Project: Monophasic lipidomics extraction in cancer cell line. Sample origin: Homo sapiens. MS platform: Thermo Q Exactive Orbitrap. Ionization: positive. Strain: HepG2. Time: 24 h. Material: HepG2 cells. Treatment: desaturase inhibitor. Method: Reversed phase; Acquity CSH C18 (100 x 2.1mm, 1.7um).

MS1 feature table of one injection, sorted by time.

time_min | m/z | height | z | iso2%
10.26 | 776.6242 | 4.3e5 | - | -
10.26 | 781.5829 | 3.9e5 | - | -
10.26 | 373.9119 | 3.9e5 | - | -
10.26 | 692.7628 | 3.1e5 | - | -
10.26 | 616.7690 | 2.4e5 | - | -
10.26 | 812.7236 | 2.2e5 | - | -
10.26 | 910.6993 | 2.0e5 | - | -
10.28 | 866.6648 | 1.3e6 | 1 | 18
10.28 | 474.8265 | 6.4e5 | - | -
10.28 | 600.8033 | 6.0e5 | - | -
10.28 | 657.4868 | 4.8e5 | 1 | -
10.28 | 502.8257 | 4.3e5 | - | -
10.28 | 360.8843 | 3.3e5 | - | -
10.28 | 619.5314 | 2.5e5 | 1 | -
10.28 | 398.8407 | 2.4e5 | - | -
10.28 | 335.9925 | 2.2e5 | - | -
10.28 | 890.6651 | 2.1e5 | 1 | -
10.28 | 698.7800 | 2.0e5 | - | -
10.28 | 376.8489 | 1.9e5 | - | -
10.29 | 636.5577 | 4.8e6 | 1 | 10
10.29 | 641.5129 | 2.5e6 | 1 | 11
10.29 | 548.5053 | 1.9e6 | 1 | 7
10.29 | 796.6682 | 1.8e6 | 1 | 14
10.29 | 382.8663 | 1.5e6 | - | -
10.29 | 262.9072 | 1.1e6 | - | -
10.29 | 452.8446 | 6.9e5 | - | -
10.29 | 610.5783 | 4.1e5 | 1 | -
10.29 | 392.9429 | 3.8e5 | - | -
10.29 | 424.3639 | 3.6e5 | - | -
10.29 | 706.6361 | 3.5e5 | 1 | -
10.29 | 594.7858 | 3.5e5 | - | -
10.29 | 430.8625 | 3.1e5 | - | -
10.29 | 670.7813 | 3.1e5 | - | -
10.29 | 493.4090 | 2.3e5 | - | -
10.29 | 823.6667 | 2.2e5 | - | -
10.29 | 618.5837 | 2.1e5 | 1 | -
10.29 | 778.6568 | 2.0e5 | 1 | -
10.30 | 840.6483 | 3.4e6 | 1 | -
10.30 | 828.6930 | 1.2e6 | 1 | -
10.30 | 480.8440 | 4.1e5 | - | -
